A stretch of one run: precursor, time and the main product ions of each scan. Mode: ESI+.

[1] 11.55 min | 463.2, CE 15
> 52.7 10;
> 56.0 10;
> 86.1 12;
> 89.7 14;
> 119.5 11;
> 125.5 11;
> 133.1 12;
> 138.3 10;
> 148.1 12;
> 148.5 10;
> 177.1 9;
> 185.9 13;
> 204.2 8;
> 213.6 9;
> 219.9 8;
> 224.4 9;
> 243.7 10;
> 245.0 14;
> 274.5 8;
> 280.2 51;
> 314.0 10;
> 339.8 9;
> 344.3 10;
> 345.5 11;
> 349.8 12;
> 368.3 10;
> 377.9 9;
> 400.2 8;
> 404.2 10;
> 418.2 59;
> 418.2 13;
> 419.2 40;
> 445.3 13;
> 463.2 11;
> 463.2 19;
> 463.2 100

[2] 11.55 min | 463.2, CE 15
> 69.0 5;
> 135.1 5;
> 137.1 6;
> 181.1 5;
> 195.1 10;
> 208.1 7;
> 218.1 5;
> 226.3 5;
> 234.2 13;
> 252.2 14;
> 253.9 5;
> 280.2 15;
> 281.2 7;
> 298.2 7;
> 299.2 4;
> 302.0 10;
> 372.2 5;
> 375.6 7;
> 400.2 13;
> 404.2 4;
> 418.2 62;
> 419.0 6;
> 419.2 15;
> 420.2 5;
> 421.1 4;
> 430.5 6;
> 436.3 4;
> 440.6 5;
> 441.2 12;
> 445.2 5;
> 446.7 6;
> 447.8 5;
> 450.2 5;
> 459.7 19;
> 463.2 100;
> 463.6 5

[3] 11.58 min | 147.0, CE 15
> 53.8 36;
> 57.7 62;
> 57.7 79;
> 59.8 73;
> 63.1 55;
> 66.2 55;
> 69.2 83;
> 71.1 93;
> 73.5 52;
> 76.2 61;
> 80.4 66;
> 84.1 52;
> 85.3 73;
> 92.9 44;
> 98.2 98;
> 100.0 66;
> 100.0 69;
> 100.7 67;
> 108.1 62;
> 119.0 79;
> 120.6 40;
> 126.8 100;
> 129.8 45;
> 131.2 47;
> 137.9 45;
> 143.8 76;
> 143.9 38;
> 146.9 45

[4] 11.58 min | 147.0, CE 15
> 89.8 36;
> 115.8 100;
> 121.1 30

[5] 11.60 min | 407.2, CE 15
> 57.1 31;
> 59.3 36;
> 60.8 43;
> 61.5 24;
> 75.0 32;
> 100.6 29;
> 109.2 49;
> 129.0 28;
> 133.2 28;
> 136.3 37;
> 139.1 25;
> 141.9 35;
> 143.4 29;
> 150.1 28;
> 151.1 46;
> 153.1 26;
> 159.7 44;
> 160.1 32;
> 164.0 24;
> 175.3 32;
> 197.6 46;
> 222.1 33;
> 224.1 59;
> 227.7 32;
> 231.5 25;
> 264.6 39;
> 264.9 23;
> 298.8 50;
> 328.2 32;
> 331.5 54;
> 332.4 23;
> 350.9 31;
> 362.2 77;
> 365.8 28;
> 407.2 67;
> 407.2 100

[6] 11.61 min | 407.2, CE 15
> 82.9 10;
> 86.1 11;
> 93.1 20;
> 97.1 8;
> 139.1 10;
> 141.5 10;
> 154.1 9;
> 167.1 29;
> 178.1 16;
> 181.1 13;
> 184.1 11;
> 196.1 9;
> 215.4 13;
> 215.7 11;
> 216.9 11;
> 224.1 24;
> 224.1 13;
> 225.9 9;
> 255.8 13;
> 267.4 10;
> 297.1 21;
> 310.5 9;
> 326.6 10;
> 338.9 16;
> 340.2 12;
> 344.1 14;
> 344.2 19;
> 346.1 10;
> 358.5 11;
> 362.2 59;
> 363.2 14;
> 364.2 8;
> 388.2 10;
> 388.4 12;
> 389.2 13;
> 407.2 100

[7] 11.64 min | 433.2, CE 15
> 57.0 10;
> 67.3 14;
> 69.1 27;
> 103.1 12;
> 109.4 16;
> 119.1 11;
> 121.1 14;
> 137.1 16;
> 137.1 15;
> 141.3 10;
> 151.6 15;
> 164.1 15;
> 165.1 19;
> 172.5 13;
> 186.5 16;
> 210.3 14;
> 214.6 11;
> 215.1 10;
> 222.2 18;
> 223.2 11;
> 249.2 18;
> 256.1 16;
> 267.2 12;
> 268.7 11;
> 289.7 26;
> 387.2 61;
> 388.2 13;
> 388.2 51;
> 388.2 20;
> 389.0 10;
> 389.2 36;
> 389.2 13;
> 398.0 23;
> 428.1 10;
> 433.2 100;
> 433.3 66

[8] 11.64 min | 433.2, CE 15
> 86.1 7;
> 103.1 6;
> 106.1 6;
> 109.0 7;
> 121.1 5;
> 129.1 9;
> 132.2 10;
> 136.1 6;
> 137.1 7;
> 164.1 5;
> 165.1 22;
> 166.1 6;
> 198.7 7;
> 214.7 6;
> 222.1 5;
> 222.2 34;
> 223.2 14;
> 248.4 5;
> 250.1 4;
> 250.2 7;
> 250.2 9;
> 251.1 7;
> 252.3 5;
> 263.0 8;
> 268.2 10;
> 294.2 9;
> 298.8 5;
> 387.2 23;
> 388.2 32;
> 388.2 17;
> 389.2 13;
> 389.2 21;
> 389.2 6;
> 404.7 5;
> 433.2 100;
> 433.3 19

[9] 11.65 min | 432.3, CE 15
> 84.1 8;
> 86.1 7;
> 97.1 8;
> 103.1 10;
> 129.1 9;
> 137.1 20;
> 144.5 7;
> 164.1 10;
> 164.1 12;
> 165.1 23;
> 170.2 6;
> 194.1 11;
> 215.1 9;
> 222.1 30;
> 222.5 7;
> 242.1 10;
> 249.2 8;
> 252.2 7;
> 267.2 8;
> 274.0 6;
> 294.2 9;
> 308.3 7;
> 355.8 8;
> 361.8 7;
> 372.8 6;
> 387.2 58;
> 388.2 49;
> 389.2 17;
> 389.2 6;
> 390.2 8;
> 390.2 11;
> 411.2 6;
> 428.3 8;
> 432.2 7;
> 432.2 13;
> 432.3 100

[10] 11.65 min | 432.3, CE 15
> 86.1 9;
> 103.1 18;
> 112.1 9;
> 125.1 8;
> 136.1 12;
> 137.1 8;
> 164.1 7;
> 165.1 13;
> 166.1 8;
> 182.1 10;
> 193.5 7;
> 222.1 40;
> 223.2 9;
> 242.1 18;
> 249.2 10;
> 267.2 14;
> 269.1 7;
> 323.2 11;
> 346.2 10;
> 365.3 8;
> 368.5 7;
> 370.2 9;
> 387.2 50;
> 387.2 62;
> 388.2 75;
> 388.2 18;
> 388.2 9;
> 389.2 7;
> 389.2 19;
> 389.2 14;
> 390.2 7;
> 390.2 24;
> 405.5 9;
> 415.6 8;
> 417.5 10;
> 432.3 100

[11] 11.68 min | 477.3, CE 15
> 58.9 3;
> 70.6 4;
> 78.2 4;
> 84.0 3;
> 138.1 6;
> 149.1 3;
> 160.1 3;
> 176.6 3;
> 191.1 4;
> 195.0 3;
> 212.0 3;
> 242.6 3;
> 249.2 5;
> 259.1 7;
> 266.2 3;
> 277.9 4;
> 294.2 10;
> 295.2 6;
> 296.2 3;
> 312.2 4;
> 342.1 3;
> 346.8 3;
> 389.2 3;
> 414.2 5;
> 416.2 4;
> 418.2 11;
> 423.1 3;
> 429.6 4;
> 432.2 38;
> 432.6 3;
> 433.2 16;
> 434.2 3;
> 442.2 4;
> 462.2 11;
> 477.2 4;
> 477.3 100

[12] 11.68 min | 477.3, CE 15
> 107.1 2;
> 123.1 3;
> 130.1 3;
> 131.1 4;
> 148.1 5;
> 149.1 2;
> 163.1 3;
> 178.1 6;
> 180.1 3;
> 192.1 3;
> 208.1 7;
> 209.1 3;
> 219.1 4;
> 239.2 2;
> 248.2 4;
> 266.2 10;
> 271.1 3;
> 276.2 7;
> 277.2 3;
> 294.2 18;
> 295.2 2;
> 296.2 3;
> 324.4 2;
> 338.2 4;
> 339.2 5;
> 383.1 5;
> 386.2 5;
> 386.2 3;
> 387.2 3;
> 393.7 3;
> 415.4 2;
> 418.2 10;
> 432.2 64;
> 433.2 8;
> 434.2 5;
> 477.3 100

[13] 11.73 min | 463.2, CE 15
> 60.5 10;
> 60.5 8;
> 60.6 9;
> 61.2 8;
> 84.1 10;
> 134.4 8;
> 148.1 7;
> 149.1 8;
> 152.1 7;
> 154.6 10;
> 159.1 7;
> 170.1 11;
> 180.1 10;
> 199.6 7;
> 228.1 17;
> 235.1 7;
> 237.4 9;
> 242.9 13;
> 251.8 7;
> 253.5 9;
> 270.1 11;
> 270.4 23;
> 278.3 7;
> 280.2 13;
> 298.2 10;
> 308.1 17;
> 346.4 9;
> 370.8 7;
> 388.2 8;
> 401.2 9;
> 418.2 59;
> 419.2 19;
> 419.2 23;
> 420.2 7;
> 455.9 7;
> 463.2 100

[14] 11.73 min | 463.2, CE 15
> 89.2 9;
> 107.6 4;
> 108.1 4;
> 123.1 3;
> 124.1 3;
> 149.1 6;
> 177.1 10;
> 177.3 13;
> 206.1 4;
> 224.1 12;
> 234.1 4;
> 238.1 5;
> 252.2 3;
> 276.6 3;
> 280.2 18;
> 290.7 3;
> 304.2 4;
> 325.2 5;
> 326.0 5;
> 328.6 3;
> 357.8 4;
> 368.3 7;
> 384.1 4;
> 397.7 4;
> 400.1 3;
> 400.2 4;
> 400.2 6;
> 415.7 3;
> 418.2 16;
> 418.2 23;
> 419.2 10;
> 420.2 6;
> 420.2 4;
> 432.7 4;
> 457.8 7;
> 463.2 100

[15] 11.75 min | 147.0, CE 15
> 56.0 56;
> 56.0 37;
> 56.2 100;
> 58.1 70;
> 63.4 60;
> 66.6 79;
> 69.5 56;
> 71.5 56;
> 74.6 63;
> 75.4 79;
> 79.4 100;
> 80.2 49;
> 85.9 40;
> 102.6 53;
> 105.0 53;
> 109.0 55;
> 109.8 79;
> 120.0 60;
> 123.5 51;
> 126.3 72;
> 137.2 63;
> 138.4 56;
> 138.5 86

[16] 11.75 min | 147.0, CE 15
> 59.6 53;
> 92.2 47;
> 115.5 81;
> 140.5 100

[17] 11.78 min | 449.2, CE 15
> 70.6 12;
> 79.3 10;
> 81.1 11;
> 92.3 11;
> 94.3 14;
> 98.9 12;
> 102.5 12;
> 102.9 12;
> 105.2 11;
> 106.5 17;
> 106.9 11;
> 114.5 13;
> 155.8 25;
> 161.4 11;
> 172.7 19;
> 214.3 12;
> 222.1 11;
> 222.1 30;
> 222.2 33;
> 248.8 10;
> 249.2 17;
> 267.1 12;
> 298.2 15;
> 316.6 13;
> 328.5 11;
> 331.6 11;
> 340.0 17;
> 370.0 12;
> 387.2 35;
> 387.3 16;
> 388.2 100;
> 388.2 19;
> 389.2 21;
> 405.2 12;
> 449.2 36;
> 449.2 18

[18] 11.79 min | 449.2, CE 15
> 61.0 7;
> 67.1 15;
> 95.1 12;
> 122.1 6;
> 146.1 8;
> 153.1 18;
> 180.1 11;
> 188.0 11;
> 192.1 7;
> 212.1 13;
> 222.1 19;
> 222.2 29;
> 226.3 6;
> 231.1 7;
> 232.8 6;
> 249.2 8;
> 256.6 10;
> 285.2 9;
> 296.2 11;
> 356.5 7;
> 370.2 11;
> 370.8 10;
> 380.3 10;
> 387.2 7;
> 387.2 40;
> 388.2 100;
> 388.2 9;
> 388.8 7;
> 389.2 19;
> 390.2 7;
> 390.2 14;
> 404.2 11;
> 421.6 6;
> 444.8 7;
> 449.2 20;
> 449.2 32

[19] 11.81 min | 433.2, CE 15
> 53.2 11;
> 53.9 5;
> 57.0 5;
> 69.1 7;
> 103.1 8;
> 108.2 5;
> 121.1 5;
> 126.3 6;
> 138.1 5;
> 146.1 5;
> 150.0 6;
> 151.1 5;
> 162.3 6;
> 164.1 6;
> 165.1 10;
> 179.8 7;
> 183.1 5;
> 199.4 7;
> 206.1 5;
> 221.2 5;
> 222.1 28;
> 250.2 7;
> 251.5 6;
> 268.2 5;
> 299.7 6;
> 299.8 6;
> 332.4 7;
> 340.7 11;
> 387.2 49;
> 388.2 32;
> 388.2 7;
> 389.2 16;
> 391.2 5;
> 430.6 5;
> 433.2 100;
> 433.3 42

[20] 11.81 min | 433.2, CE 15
> 69.1 4;
> 86.1 9;
> 91.1 4;
> 103.1 4;
> 103.1 8;
> 112.1 9;
> 121.1 6;
> 136.1 5;
> 137.1 8;
> 163.1 5;
> 164.1 7;
> 165.1 13;
> 165.1 13;
> 165.1 6;
> 166.1 7;
> 194.1 4;
> 195.1 9;
> 205.8 6;
> 222.2 36;
> 224.2 5;
> 249.2 4;
> 268.2 5;
> 327.1 5;
> 327.9 5;
> 372.2 5;
> 387.2 21;
> 387.2 21;
> 388.2 35;
> 388.2 16;
> 389.2 5;
> 389.2 15;
> 390.2 5;
> 390.2 13;
> 433.2 6;
> 433.2 100;
> 433.3 15

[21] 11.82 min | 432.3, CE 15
> 54.4 7;
> 57.8 7;
> 79.2 6;
> 86.1 6;
> 103.1 5;
> 123.1 14;
> 132.2 7;
> 132.3 9;
> 136.1 14;
> 149.6 5;
> 164.1 14;
> 165.1 6;
> 181.0 5;
> 198.7 16;
> 206.1 7;
> 215.0 5;
> 222.2 39;
> 249.2 20;
> 251.2 5;
> 264.1 7;
> 283.3 7;
> 307.1 5;
> 319.9 5;
> 328.4 7;
> 387.2 67;
> 388.2 11;
> 388.2 21;
> 388.2 34;
> 388.2 11;
> 389.2 14;
> 389.2 15;
> 389.6 5;
> 390.2 6;
> 414.2 8;
> 418.5 7;
> 432.3 100

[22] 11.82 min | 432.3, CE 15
> 57.7 7;
> 79.0 12;
> 84.1 7;
> 86.1 13;
> 97.1 15;
> 103.1 21;
> 105.1 10;
> 109.0 7;
> 109.1 9;
> 112.1 8;
> 129.1 8;
> 136.1 9;
> 137.1 7;
> 137.1 7;
> 147.6 9;
> 149.1 7;
> 163.1 13;
> 164.2 7;
> 165.1 10;
> 165.1 9;
> 166.1 10;
> 194.2 8;
> 222.1 29;
> 223.2 13;
> 226.4 7;
> 282.5 7;
> 285.3 10;
> 387.2 97;
> 388.2 22;
> 388.2 34;
> 388.2 7;
> 389.2 43;
> 390.2 11;
> 404.9 11;
> 432.2 21;
> 432.3 100

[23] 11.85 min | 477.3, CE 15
> 71.1 4;
> 75.3 4;
> 101.4 8;
> 107.1 5;
> 113.1 4;
> 134.7 5;
> 135.4 4;
> 138.1 4;
> 147.1 5;
> 153.1 5;
> 162.2 4;
> 163.1 7;
> 203.5 5;
> 253.7 6;
> 277.2 4;
> 292.1 5;
> 294.2 7;
> 327.5 4;
> 337.9 4;
> 338.2 5;
> 355.0 4;
> 361.8 4;
> 372.1 4;
> 372.2 4;
> 390.1 12;
> 401.2 5;
> 407.6 4;
> 414.2 5;
> 414.2 5;
> 418.2 21;
> 423.0 6;
> 432.2 56;
> 433.2 17;
> 458.9 7;
> 460.3 5;
> 477.3 100

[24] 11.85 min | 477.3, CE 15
> 64.3 3;
> 79.0 5;
> 93.1 3;
> 110.5 4;
> 124.1 4;
> 135.1 4;
> 149.1 3;
> 153.1 4;
> 163.1 3;
> 181.7 3;
> 191.1 8;
> 204.1 4;
> 219.1 3;
> 224.8 4;
> 237.1 4;
> 248.2 4;
> 266.2 6;
> 276.2 4;
> 276.2 9;
> 294.2 20;
> 295.2 4;
> 312.2 5;
> 369.2 3;
> 386.2 3;
> 414.2 3;
> 414.2 8;
> 415.2 3;
> 418.2 9;
> 431.2 3;
> 432.2 63;
> 433.2 12;
> 433.9 5;
> 434.2 3;
> 437.2 4;
> 468.3 6;
> 477.3 100

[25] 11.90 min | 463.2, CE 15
> 58.1 5;
> 70.1 8;
> 73.6 9;
> 75.0 7;
> 80.0 9;
> 104.8 7;
> 107.1 6;
> 111.0 6;
> 178.1 8;
> 178.3 7;
> 202.6 5;
> 204.1 6;
> 218.0 7;
> 222.2 7;
> 235.5 7;
> 242.6 5;
> 245.6 7;
> 252.2 6;
> 252.2 8;
> 252.2 10;
> 280.2 17;
> 298.2 6;
> 300.8 6;
> 371.0 6;
> 372.3 6;
> 378.9 6;
> 383.7 7;
> 391.7 19;
> 406.9 5;
> 418.2 74;
> 419.2 16;
> 425.4 7;
> 452.6 5;
> 461.4 8;
> 463.2 6;
> 463.2 100

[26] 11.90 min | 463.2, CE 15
> 85.0 4;
> 93.1 4;
> 140.1 4;
> 148.1 9;
> 151.1 4;
> 152.1 4;
> 161.1 6;
> 169.0 8;
> 217.1 4;
> 231.1 4;
> 252.2 7;
> 253.2 6;
> 255.1 4;
> 274.3 3;
> 280.2 20;
> 281.2 4;
> 301.1 4;
> 318.6 5;
> 325.2 4;
> 327.0 4;
> 331.6 6;
> 335.1 10;
> 336.4 6;
> 352.2 4;
> 358.1 5;
> 363.0 4;
> 372.2 5;
> 402.2 4;
> 404.2 6;
> 418.2 67;
> 419.2 6;
> 419.2 10;
> 420.2 7;
> 421.6 7;
> 432.5 4;
> 463.2 100

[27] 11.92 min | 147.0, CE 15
> 51.8 31;
> 51.9 23;
> 64.2 29;
> 70.2 41;
> 78.9 29;
> 82.8 27;
> 84.1 32;
> 84.4 31;
> 87.0 47;
> 91.2 45;
> 92.8 31;
> 96.6 39;
> 99.2 29;
> 101.8 100;
> 107.4 25;
> 110.5 40;
> 131.4 32;
> 136.2 55;
> 137.0 47;
> 140.1 19;
> 140.1 43;
> 140.3 72;
> 142.0 38

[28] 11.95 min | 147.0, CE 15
> 69.0 100

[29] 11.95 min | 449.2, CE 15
> 50.1 15;
> 56.3 13;
> 69.1 16;
> 71.6 13;
> 73.9 19;
> 77.4 9;
> 88.6 10;
> 95.6 9;
> 108.1 9;
> 125.1 11;
> 137.1 19;
> 165.1 12;
> 194.6 13;
> 222.1 22;
> 222.2 13;
> 238.6 9;
> 249.2 12;
> 250.5 13;
> 264.5 12;
> 267.2 10;
> 267.7 12;
> 311.2 12;
> 316.6 12;
> 341.7 9;
> 353.6 10;
> 362.1 14;
> 373.8 18;
> 387.2 17;
> 387.2 13;
> 387.2 17;
> 388.2 100;
> 388.7 10;
> 389.2 21;
> 405.2 17;
> 449.2 45;
> 449.2 50

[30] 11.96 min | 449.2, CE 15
> 65.0 6;
> 79.1 18;
> 103.0 7;
> 108.6 14;
> 119.1 11;
> 121.1 9;
> 140.1 9;
> 165.1 24;
> 209.2 11;
> 209.5 15;
> 211.4 22;
> 215.7 7;
> 215.7 7;
> 222.1 16;
> 223.2 11;
> 223.2 12;
> 223.6 10;
> 225.2 12;
> 250.2 16;
> 251.2 7;
> 266.1 14;
> 305.9 7;
> 341.5 24;
> 354.2 8;
> 387.2 11;
> 387.2 28;
> 388.2 37;
> 388.2 59;
> 388.2 30;
> 389.2 100;
> 389.2 20;
> 389.4 15;
> 390.2 25;
> 405.2 10;
> 409.5 7;
> 449.2 73

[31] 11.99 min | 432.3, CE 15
> 55.3 6;
> 63.6 8;
> 75.1 13;
> 86.1 13;
> 95.1 9;
> 97.1 7;
> 109.0 13;
> 109.1 6;
> 112.6 7;
> 121.1 6;
> 122.1 9;
> 129.1 16;
> 130.0 7;
> 164.1 16;
> 165.1 14;
> 166.1 8;
> 166.1 11;
> 166.2 7;
> 168.1 7;
> 194.1 10;
> 221.2 6;
> 222.1 14;
> 222.2 34;
> 244.1 6;
> 249.2 14;
> 249.2 13;
> 267.2 10;
> 314.5 7;
> 366.3 6;
> 386.2 10;
> 387.2 87;
> 388.2 54;
> 388.2 33;
> 389.2 7;
> 432.2 11;
> 432.3 100

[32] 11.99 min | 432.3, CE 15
> 79.0 6;
> 86.1 33;
> 103.1 29;
> 112.1 8;
> 119.1 6;
> 131.2 7;
> 134.1 8;
> 148.1 9;
> 164.1 8;
> 165.1 13;
> 170.4 10;
> 182.1 8;
> 186.5 8;
> 189.2 9;
> 195.1 6;
> 220.4 7;
> 221.2 8;
> 222.2 46;
> 242.1 11;
> 249.2 34;
> 268.2 8;
> 297.2 7;
> 364.0 9;
> 387.2 95;
> 388.2 57;
> 388.2 11;
> 388.2 16;
> 388.2 6;
> 389.2 15;
> 389.2 7;
> 390.2 10;
> 401.3 8;
> 413.6 7;
> 432.2 6;
> 432.2 8;
> 432.3 100

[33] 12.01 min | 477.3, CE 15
> 61.7 4;
> 95.9 4;
> 106.1 5;
> 110.1 3;
> 124.1 4;
> 135.1 4;
> 142.8 4;
> 159.8 4;
> 190.1 3;
> 219.1 6;
> 221.8 7;
> 222.1 4;
> 230.3 4;
> 266.2 6;
> 276.2 4;
> 279.1 4;
> 287.1 6;
> 293.2 5;
> 294.2 16;
> 303.8 4;
> 312.2 5;
> 317.1 5;
> 325.5 5;
> 330.4 5;
> 371.1 6;
> 377.3 4;
> 386.2 5;
> 396.2 4;
> 415.1 4;
> 418.2 5;
> 418.2 5;
> 432.2 56;
> 433.2 6;
> 433.2 6;
> 477.3 100;
> 477.3 4

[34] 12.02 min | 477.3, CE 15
> 99.1 2;
> 103.7 2;
> 123.4 3;
> 145.1 8;
> 149.9 2;
> 153.1 2;
> 163.1 4;
> 163.1 5;
> 191.1 2;
> 209.1 2;
> 220.2 4;
> 248.2 3;
> 252.4 3;
> 260.6 4;
> 276.2 9;
> 294.2 2;
> 294.2 11;
> 300.4 2;
> 309.4 2;
> 336.1 2;
> 349.5 3;
> 355.8 2;
> 363.6 3;
> 386.2 4;
> 390.2 4;
> 414.2 8;
> 415.2 2;
> 418.2 3;
> 432.2 32;
> 432.2 2;
> 433.2 3;
> 433.2 5;
> 433.9 3;
> 438.4 3;
> 459.3 6;
> 477.3 100

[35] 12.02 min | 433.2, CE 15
> 67.1 7;
> 79.0 9;
> 81.4 6;
> 86.1 7;
> 103.1 29;
> 106.8 7;
> 109.1 7;
> 112.1 6;
> 119.1 6;
> 119.1 8;
> 121.1 11;
> 137.1 13;
> 146.1 8;
> 150.2 10;
> 164.1 11;
> 165.1 30;
> 174.6 7;
> 194.1 15;
> 217.2 12;
> 222.1 17;
> 233.6 6;
> 267.2 6;
> 354.1 7;
> 384.2 7;
> 387.2 34;
> 387.4 7;
> 388.2 22;
> 388.2 21;
> 388.2 12;
> 389.2 15;
> 389.2 18;
> 390.2 6;
> 391.2 7;
> 414.6 7;
> 433.2 100;
> 433.3 30

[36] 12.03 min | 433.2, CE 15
> 77.2 4;
> 79.0 6;
> 86.1 9;
> 99.2 4;
> 103.1 14;
> 109.1 4;
> 114.2 4;
> 134.1 7;
> 136.1 9;
> 137.1 4;
> 148.1 7;
> 164.1 5;
> 165.1 10;
> 166.1 6;
> 176.1 6;
> 222.1 16;
> 222.2 17;
> 223.2 9;
> 233.4 4;
> 244.1 5;
> 249.2 6;
> 251.3 4;
> 267.2 4;
> 269.7 6;
> 313.0 4;
> 352.0 6;
> 366.1 4;
> 371.2 4;
> 387.2 45;
> 388.2 44;
> 388.2 6;
> 389.2 14;
> 390.2 4;
> 390.2 9;
> 433.2 6;
> 433.2 100

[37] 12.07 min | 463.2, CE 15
> 51.4 9;
> 75.6 9;
> 81.1 9;
> 84.7 9;
> 116.2 10;
> 121.1 16;
> 121.2 12;
> 135.5 17;
> 139.1 20;
> 147.3 9;
> 149.1 13;
> 177.1 15;
> 177.5 10;
> 180.1 18;
> 235.5 13;
> 236.8 10;
> 243.4 12;
> 251.2 10;
> 261.5 10;
> 280.2 21;
> 280.7 9;
> 282.2 10;
> 289.1 11;
> 300.6 12;
> 326.3 10;
> 351.3 10;
> 358.9 15;
> 399.4 14;
> 418.2 100;
> 419.2 37;
> 419.2 15;
> 421.1 11;
> 443.2 10;
> 445.2 11;
> 449.2 9;
> 463.2 93

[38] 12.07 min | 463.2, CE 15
> 79.3 5;
> 86.1 4;
> 121.1 5;
> 133.8 5;
> 149.1 4;
> 149.3 4;
> 150.1 12;
> 180.1 7;
> 194.1 5;
> 218.2 5;
> 223.1 4;
> 233.1 6;
> 234.2 5;
> 249.2 7;
> 262.1 13;
> 273.1 7;
> 280.1 5;
> 280.2 11;
> 281.2 7;
> 293.1 5;
> 298.2 7;
> 316.3 7;
> 316.8 14;
> 317.7 6;
> 332.4 9;
> 379.8 10;
> 399.1 5;
> 400.2 10;
> 401.2 5;
> 402.2 7;
> 418.2 48;
> 419.2 6;
> 419.2 10;
> 420.2 6;
> 449.2 6;
> 463.2 100

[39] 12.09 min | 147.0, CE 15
> 52.9 22;
> 53.0 24;
> 57.7 24;
> 58.1 31;
> 58.4 23;
> 67.0 41;
> 68.0 37;
> 71.0 32;
> 72.8 29;
> 77.4 24;
> 80.2 65;
> 80.6 43;
> 91.2 100;
> 96.8 45;
> 101.9 29;
> 103.1 29;
> 103.5 33;
> 106.0 28;
> 112.2 33;
> 113.7 36;
> 119.0 22;
> 121.6 53;
> 136.5 26;
> 140.8 29;
> 145.1 18;
> 146.7 45

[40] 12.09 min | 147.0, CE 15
> 65.6 34;
> 67.2 100;
> 87.6 46

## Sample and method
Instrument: Waters SYNAPT G2-S
